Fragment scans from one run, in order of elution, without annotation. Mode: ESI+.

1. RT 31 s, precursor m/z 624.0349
Dominant:
622.0295
Intermediate:
540.0051
Minor:
477.9881 / 558.0150

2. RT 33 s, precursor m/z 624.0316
Dominant:
622.0291
Intermediate:
540.0041
Minor:
477.9876 / 558.0145 / 393.9693

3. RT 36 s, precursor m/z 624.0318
Dominant:
622.0289
Intermediate:
540.0049
Minor:
477.9874 / 558.0130 / 475.9913 / 393.9690

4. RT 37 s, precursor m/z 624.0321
Dominant:
622.0287
Intermediate:
540.0050
Minor:
477.9875 / 558.0135

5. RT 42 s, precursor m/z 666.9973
Dominant:
622.0255
Intermediate:
623.0302 / 540.0045
Minor:
602.0182 / 477.9912 / 624.0302

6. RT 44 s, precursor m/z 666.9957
Dominant:
622.0259
Intermediate:
623.0245 / 540.0042
Minor:
624.0195 / 602.0143 / 541.0432 / 489.1080 / 430.1337 / 477.9856 / 423.8698 / 582.0449 / 321.2202 / 540.9946

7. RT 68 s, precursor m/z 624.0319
Dominant:
622.0289
Intermediate:
540.0040
Minor:
477.9874 / 558.0141 / 393.9688

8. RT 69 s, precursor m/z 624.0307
Dominant:
622.0287
Intermediate:
540.0045
Minor:
477.9875 / 558.0140 / 393.9688 / 475.9916

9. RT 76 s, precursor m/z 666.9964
Dominant:
622.0267
Intermediate:
623.0293 / 540.0052
Minor:
331.9462 / 558.0117 / 602.0176 / 415.7529 / 393.9682 / 382.7816 / 353.9577 / 99.9943 / 131.9754 / 415.4571 / 530.8277 / 540.2761

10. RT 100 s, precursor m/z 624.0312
Dominant:
622.0287
Intermediate:
540.0045
Minor:
477.9886 / 558.0147 / 455.9860

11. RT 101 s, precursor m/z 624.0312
Dominant:
622.0288
Intermediate:
540.0048
Minor:
477.9878 / 558.0150

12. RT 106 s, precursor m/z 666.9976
Dominant:
622.0256
Intermediate:
623.0264 / 540.0057
Minor:
384.8336 / 336.1714 / 477.0196 / 269.9330 / 602.0297 / 622.1296 / 536.5356 / 560.0106 / 432.8670 / 483.7332 / 456.0772 / 653.9726 / 437.8648 / 477.9884 / 603.0240

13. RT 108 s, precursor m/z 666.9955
Dominant:
622.0259
Intermediate:
623.0301 / 624.0375 / 540.0004
Minor:
602.0167 / 558.0123 / 582.0160 / 475.9846 / 125.9932 / 477.9798 / 152.0574 / 389.8920 / 310.9355 / 479.0448 / 394.9638 / 455.9891 / 641.0040 / 540.1418

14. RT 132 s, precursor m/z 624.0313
Dominant:
622.0284
Intermediate:
540.0045
Minor:
477.9872 / 558.0146 / 393.9689

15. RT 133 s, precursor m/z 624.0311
Dominant:
622.0290
Intermediate:
540.0049
Minor:
477.9875 / 558.0146 / 393.9690

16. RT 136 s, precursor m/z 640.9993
Dominant:
602.0198
Intermediate:
540.0028 / 637.9671 / 329.9898 / 306.0455 / 623.0247 / 269.9943 / 417.7737 / 295.1795 / 449.4327 / 463.4893 / 247.9123 / 335.1573 / 243.9317 / 540.8675 / 622.0336 / 368.0276 / 331.2129

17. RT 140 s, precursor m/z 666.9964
Dominant:
622.0258
Intermediate:
540.0048 / 602.0203
Minor:
623.0331 / 558.0134 / 520.0075 / 413.9957 / 415.9880 / 621.6511 / 641.3464 / 475.9897 / 624.0188 / 398.9639 / 456.0052 / 212.8956 / 352.9437 / 550.9830 / 581.9873

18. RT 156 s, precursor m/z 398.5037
Dominant:
115.9586
Intermediate:
133.9699 / 113.9639 / 311.9462 / 116.9605 / 373.9575 / 243.9355 / 313.9422 / 245.9413 / 331.9519 / 117.9590 / 391.9867 / 269.9339 / 254.9265 / 131.9795 / 270.9276 / 285.9431 / 353.9576

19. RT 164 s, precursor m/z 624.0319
Dominant:
622.0287
Intermediate:
540.0050
Minor:
477.9878 / 558.0132

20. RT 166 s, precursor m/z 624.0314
Dominant:
622.0289
Intermediate:
540.0046
Minor:
477.9882 / 558.0142 / 393.9692

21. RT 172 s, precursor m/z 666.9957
Dominant:
622.0270
Intermediate:
623.0350 / 602.0103 / 540.0018
Minor:
136.0574 / 475.9896 / 582.0113 / 449.9976 / 603.0305 / 519.9999 / 187.0215 / 479.1755 / 509.0142 / 582.9948 / 621.8990 / 207.9506 / 274.9290 / 300.9896

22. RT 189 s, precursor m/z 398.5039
Dominant:
115.9593
Intermediate:
133.9692 / 309.9580 / 229.9179 / 116.9600 / 247.9303 / 373.9607 / 375.9603 / 395.9674 / 117.9594
Minor:
265.9432 / 351.9522 / 287.9424 / 107.0311 / 258.7796 / 281.9306 / 355.1990 / 226.1500

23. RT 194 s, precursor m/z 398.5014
Dominant:
115.9582
Intermediate:
316.9795 / 204.9715 / 133.9691 / 333.9545 / 373.9536 / 207.9505 / 247.9292 / 296.9716 / 331.9507 / 355.9551 / 245.9335 / 271.9400 / 289.9829 / 332.9330 / 178.9898 / 287.9463 / 393.9750

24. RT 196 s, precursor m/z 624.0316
Dominant:
622.0284
Intermediate:
540.0045
Minor:
477.9878 / 558.0148 / 393.9685 / 455.9852

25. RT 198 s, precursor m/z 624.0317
Dominant:
622.0287
Intermediate:
540.0044
Minor:
477.9876 / 558.0139

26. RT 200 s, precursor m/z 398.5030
Dominant:
115.9582
Intermediate:
133.9664 / 245.9329 / 331.9533 / 229.9209 / 311.9496 / 330.9546 / 337.2126 / 373.9709 / 295.9751 / 329.9590 / 285.9574 / 313.9455 / 170.9691 / 247.9299 / 140.0072 / 296.9752 / 332.9348

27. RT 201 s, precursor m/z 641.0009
Dominant:
602.0210
Intermediate:
603.0214 / 582.0156 / 475.9827 / 156.0046 / 335.1663 / 542.3155 / 394.9758 / 325.3805 / 389.0331 / 328.9904 / 522.0145 / 291.9780 / 382.3227 / 540.8815 / 200.1426 / 207.9850 / 308.9840

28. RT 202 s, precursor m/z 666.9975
Dominant:
622.0257
Intermediate:
623.0304 / 602.0222 / 477.9794 / 558.0208
Minor:
540.0082 / 136.0591 / 411.6774 / 455.9839 / 440.8857 / 540.9861 / 559.0515 / 453.8218 / 493.8585 / 602.0844 / 477.1760 / 131.9297 / 173.0929

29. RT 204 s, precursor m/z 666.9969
Dominant:
622.0264
Intermediate:
623.0301 / 540.0002 / 602.0184
Minor:
477.9796 / 167.0557 / 478.0796 / 622.1729 / 656.9855 / 558.0123 / 357.2137 / 441.8169 / 391.2435 / 470.0255 / 494.0308 / 328.9435 / 331.2476 / 513.1934

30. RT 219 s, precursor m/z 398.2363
Dominant:
115.9590
Intermediate:
133.9682 / 295.9771 / 395.9576 / 331.9527 / 113.9624 / 375.9610 / 119.9605 / 247.9287 / 116.9608 / 212.9160 / 353.9513 / 274.9372 / 289.9461 / 311.9466 / 209.0959 / 247.9650 / 373.9607

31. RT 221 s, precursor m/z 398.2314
Dominant:
115.9601 / 373.9621 / 133.9689
Intermediate:
254.9240 / 375.9536 / 316.9825 / 331.2167 / 247.9336 / 290.9227 / 311.9472 / 228.9116 / 165.9400 / 353.9613 / 271.9343 / 240.9143 / 204.9749 / 326.9904 / 157.9697

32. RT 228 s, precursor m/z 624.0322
Dominant:
622.0288
Intermediate:
540.0042
Minor:
477.9871 / 558.0151

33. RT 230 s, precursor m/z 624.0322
Dominant:
622.0286
Intermediate:
540.0043
Minor:
477.9877 / 558.0148 / 393.9694 / 624.0319

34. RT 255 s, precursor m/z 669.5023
Dominant:
622.0293
Intermediate:
623.0302 / 624.0222 / 540.0110
Minor:
393.9654 / 373.9669 / 369.1729 / 311.9543 / 447.9426 / 193.0996 / 621.5475 / 390.8979 / 159.0734 / 209.0931 / 217.0839 / 322.9328 / 491.1151 / 381.9888

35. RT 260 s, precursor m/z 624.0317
Dominant:
622.0286
Intermediate:
540.0043
Minor:
477.9875 / 558.0148 / 475.9913 / 393.9700

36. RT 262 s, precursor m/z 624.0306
Dominant:
622.0289
Intermediate:
540.0052
Minor:
477.9885 / 558.0149 / 393.9692 / 455.9862

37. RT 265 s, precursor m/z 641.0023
Dominant:
602.0211
Intermediate:
542.0154 / 518.0107 / 583.0014 / 579.9608 / 603.0261 / 540.0059 / 436.7676 / 286.9728 / 342.9403 / 209.8785 / 318.9976 / 235.8993 / 461.8647 / 542.7601 / 299.0616 / 622.0202 / 422.5082

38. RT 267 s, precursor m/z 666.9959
Dominant:
622.0271
Intermediate:
623.0293 / 540.0044
Minor:
602.0112 / 624.0345 / 641.0146 / 621.8994 / 541.0074 / 621.8597 / 527.6589 / 282.0276 / 336.9593 / 534.8381 / 623.1030 / 210.9512 / 471.3756 / 359.2493 / 622.2945

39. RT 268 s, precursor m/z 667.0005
Dominant:
622.0249
Intermediate:
623.0282 / 539.9985
Minor:
622.1237 / 558.0044 / 561.9933

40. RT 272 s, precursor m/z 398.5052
Dominant:
115.9605
Intermediate:
316.9739 / 113.9634 / 133.9707 / 331.9538 / 373.9669 / 317.9856 / 336.9991 / 229.9202 / 333.9457 / 228.9719 / 310.9948 / 391.9756 / 285.9480 / 393.9724 / 206.9659 / 111.9702 / 254.9246

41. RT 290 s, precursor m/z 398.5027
Dominant:
115.9592
Intermediate:
133.9694 / 113.9617 / 248.9214 / 393.9602 / 246.9745 / 183.9544 / 331.2130 / 288.9241 / 247.9326 / 290.9286 / 375.9606 / 313.2042 / 309.9669 / 316.9845 / 373.9634 / 299.0309
Minor:
371.9659

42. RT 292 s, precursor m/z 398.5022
Dominant:
115.9594
Intermediate:
316.9870 / 133.9685 / 373.9655 / 247.9330 / 312.9288 / 329.9720 / 393.9565 / 204.9718 / 267.9375 / 271.9315 / 352.9409 / 333.9463 / 375.9602 / 113.9637 / 311.8560 / 311.9508 / 245.9446

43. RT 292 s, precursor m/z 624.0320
Dominant:
622.0289
Intermediate:
540.0048
Minor:
477.9885 / 558.0142

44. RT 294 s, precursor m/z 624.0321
Dominant:
622.0284
Intermediate:
540.0040
Minor:
477.9879 / 558.0156 / 393.9689 / 455.9858

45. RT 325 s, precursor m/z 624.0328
Dominant:
622.0285
Intermediate:
540.0047
Minor:
477.9888 / 558.0153 / 393.9694 / 455.9869 / 475.9913

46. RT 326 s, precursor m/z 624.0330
Dominant:
622.0289
Intermediate:
540.0043
Minor:
477.9879 / 558.0151 / 393.9694

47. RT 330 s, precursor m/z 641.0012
Dominant:
602.0162
Intermediate:
602.0976 / 540.0056 / 158.9606 / 363.8225 / 371.9968 / 582.8752 / 185.1209 / 541.1130 / 380.8320 / 295.0124 / 409.1649 / 114.8755 / 521.9850 / 520.0431 / 270.0141 / 582.0357 / 617.9668

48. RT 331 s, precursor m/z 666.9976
Dominant:
622.0266
Intermediate:
623.0317 / 540.0002
Minor:
455.9799 / 170.0597 / 129.1115 / 570.0562 / 183.1948 / 400.1520 / 411.0244 / 333.1570 / 350.8929 / 477.0068 / 471.1683 / 262.7148 / 340.2199 / 541.0123 / 249.8975

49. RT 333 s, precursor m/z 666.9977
Dominant:
622.0246
Intermediate:
623.0301 / 540.0050
Minor:
475.9912 / 558.0117 / 455.9897 / 602.0260 / 116.0929 / 206.9257 / 227.0447 / 609.0333

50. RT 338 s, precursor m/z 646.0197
Dominant:
644.0095
Intermediate:
215.1263 / 216.0659 / 329.1925 / 492.1287 / 492.7594
Minor:
492.1860 / 302.9829 / 549.1697 / 259.1572 / 492.8300 / 129.0980 / 283.0968 / 475.1290 / 346.8313 / 383.2291 / 428.2108 / 494.1636

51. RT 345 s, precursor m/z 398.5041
Dominant:
115.9578
Intermediate:
393.9727 / 133.9684 / 116.9714 / 373.9617 / 248.9182 / 186.9618 / 309.9531 / 140.9961 / 295.9840 / 331.9485 / 353.9548 / 312.8150 / 316.9827 / 329.9630 / 292.9912 / 238.8823 / 337.9963

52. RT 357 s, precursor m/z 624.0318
Dominant:
622.0291
Intermediate:
540.0047
Minor:
558.0152 / 477.9881

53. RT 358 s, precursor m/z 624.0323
Dominant:
622.0291
Intermediate:
540.0040
Minor:
477.9877 / 558.0151 / 475.9915

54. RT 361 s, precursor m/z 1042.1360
Dominant:
159.0912
Intermediate:
129.1011 / 136.0752 / 120.0794 / 773.3545 / 130.0668 / 261.0898 / 157.0963 / 239.1493 / 276.1671 / 815.3420 / 299.1053 / 545.2463 / 240.1411 / 316.1309 / 203.0807 / 286.1432 / 998.0327

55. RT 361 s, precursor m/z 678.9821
Dominant:
120.0796 / 129.1007 / 136.0739 / 159.0907 / 130.0644
Intermediate:
132.0789 / 216.0984 / 170.0601 / 299.1026 / 374.1323 / 173.1284 / 203.0874 / 233.0920 / 215.1366 / 102.0555 / 231.1129 / 228.1331 / 103.0536

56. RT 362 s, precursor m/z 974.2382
Dominant:
159.0904 / 129.1014
Intermediate:
130.0641 / 120.0799 / 288.1310 / 233.0966 / 187.0840 / 173.1241 / 216.1017 / 104.0525 / 316.1296 / 132.0814 / 202.0833 / 249.1579 / 243.0815 / 272.1264 / 275.2040 / 244.1273

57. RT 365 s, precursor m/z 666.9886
Dominant:
622.0272
Intermediate:
623.0298 / 540.0045
Minor:
622.1320 / 230.9100 / 477.9905 / 392.0502 / 127.9892 / 293.0934 / 461.6855 / 338.1792 / 269.9321 / 122.9904 / 228.9899 / 244.1337 / 525.2736 / 344.8241

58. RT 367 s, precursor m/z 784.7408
Dominant:
159.0911 / 129.1013
Intermediate:
120.0800 / 130.0662 / 136.0752 / 249.1227 / 244.0934 / 175.0880 / 132.0819 / 231.1080 / 157.0971 / 275.2083 / 260.1377 / 272.1226 / 355.1611 / 160.0955 / 632.8742 / 230.1507

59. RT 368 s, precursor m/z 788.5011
Dominant:
159.0904 / 129.1022 / 120.0816 / 136.0757
Intermediate:
130.0635 / 231.1131 / 157.0952 / 203.0908 / 132.0791 / 260.1418 / 170.0553 / 175.0893 / 407.1938 / 233.0951 / 102.0575 / 286.1359 / 167.0816 / 103.0555

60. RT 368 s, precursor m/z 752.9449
Dominant:
159.0902 / 120.0791 / 129.1005
Intermediate:
130.0636 / 136.0748 / 275.2063 / 182.1284 / 244.1296 / 225.1022 / 102.0549 / 130.0860 / 174.0567 / 711.9184 / 201.1221 / 729.9299 / 216.0970 / 170.0596 / 222.1298

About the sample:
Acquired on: maXis
Method: aqueous extract, maXis
Run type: blank
Title: Human dataset
